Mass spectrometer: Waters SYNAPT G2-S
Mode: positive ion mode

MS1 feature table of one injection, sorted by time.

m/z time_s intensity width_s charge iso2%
203.0642 317 2.8e3 23 - -
137.9877 334 1.1e4 263 - -
233.0780 342 5.7e3 23 - -
472.2540 362 6.4e3 17 - -
462.2651 362 3.8e3 13 - -
828.5472 391 9.4e3 33 1 -
780.5493 391 4.6e3 33 1 -
480.2758 395 7.4e5 17 1 7
462.2653 395 3.8e5 21 1 -
538.2782 395 2.8e5 17 1 8
554.2442 395 7.0e4 17 1 13
560.2599 395 4.8e4 17 - -
337.2516 395 4.5e4 17 1 -
520.2675 395 3.2e4 17 1 -
569.2076 395 2.8e4 17 - -
572.2154 395 2.4e4 12 - -
355.2618 395 2.2e4 16 1 -
570.2135 395 2.1e4 21 - -
502.2574 395 1.7e4 12 - -
267.0979 395 7.2e3 12 - -
551.1966 395 6.7e3 16 - -
832.5800 395 4.9e3 33 - -
494.2552 395 3.1e3 25 - -
758.5691 395 2.7e3 43 1 -
498.2861 400 1.9e5 26 1 -
450.2650 400 2.0e4 16 - -
319.2412 400 1.3e4 16 - -
126.0221 400 1.3e4 16 - -
801.9011 400 1.2e4 12 - -
574.2125 400 1.1e4 16 1 -
499.2492 400 6.1e3 25 - -
813.3919 400 5.5e3 30 - -
534.2461 400 4.6e3 16 - -
828.3529 400 4.1e3 21 - -
128.0619 400 3.8e3 21 - -
794.4112 400 2.6e3 33 - -
458.3602 404 5.0e3 21 - -
496.2703 407 2.5e5 16 1 -
536.2619 407 1.4e5 17 1 -
478.2597 407 7.6e4 16 1 -
514.2804 407 6.0e4 12 1 -
558.2437 407 3.8e4 16 1 -
460.2489 407 3.7e4 12 1 -
552.2283 407 3.5e4 21 - -
335.2355 407 1.5e4 17 - -
353.2464 407 1.1e4 16 1 -
568.1986 407 9.6e3 16 - -
279.1555 407 4.9e3 30 - -
315.1772 412 3.2e4 35 - -
503.2978 412 1.4e4 26 - -
518.2519 412 1.3e4 17 1 -
485.2869 412 8.4e3 14 - -
447.3085 412 3.4e3 17 - -
329.2287 416 9.1e3 26 - -
444.3819 416 7.1e3 12 - -
407.2024 416 3.9e3 51 1 -
373.2552 421 2.1e4 21 1 -
213.1460 421 1.1e4 14 - -
461.3061 425 3.4e4 25 1 9
417.2805 425 3.2e4 21 1 -
485.3239 425 8.1e3 30 - -
501.2860 425 6.6e3 47 - -
544.2663 425 5.8e3 30 - -
486.2627 425 3.7e3 26 - -
505.3325 430 2.3e4 30 1 -
261.1094 430 1.5e4 21 1 -
551.1972 430 1.3e4 42 - -
471.3081 430 9.2e3 21 1 -
251.1121 430 4.8e3 30 - -
435.2875 430 3.9e3 21 - -
427.3199 430 3.0e3 51 - -
221.1146 433 2.9e4 21 - -
489.3188 433 2.2e4 12 1 12
511.3009 433 1.7e4 17 1 -
391.2074 433 1.6e4 17 - -
569.2097 433 1.1e4 33 - -
671.3369 433 1.0e4 25 - -
549.3584 433 9.2e3 21 1 -
556.2460 433 8.5e3 30 - -
455.3135 433 8.4e3 17 - -
562.2622 433 5.4e3 35 1 -
487.3022 433 5.3e3 30 - -
397.2555 433 4.7e3 16 - -
533.1870 433 4.4e3 30 - -
425.3036 433 3.8e3 21 - -
593.3834 433 3.7e3 17 - -
509.2856 433 3.0e3 46 - -
469.2920 433 3.0e3 38 - -
534.1936 433 2.9e3 30 - -
516.1822 433 2.5e3 26 - -
355.2624 437 2.8e5 16 1 -
373.2728 437 1.9e5 16 - -
465.2837 437 2.3e4 25 - -
522.2825 437 1.3e4 38 1 -
375.2131 437 1.3e4 21 1 -
159.1168 437 1.2e4 16 - -
245.1531 437 7.9e3 30 - -
199.1481 437 7.4e3 35 1 -
185.1326 437 7.1e3 30 - -
203.1429 437 5.9e3 30 - -
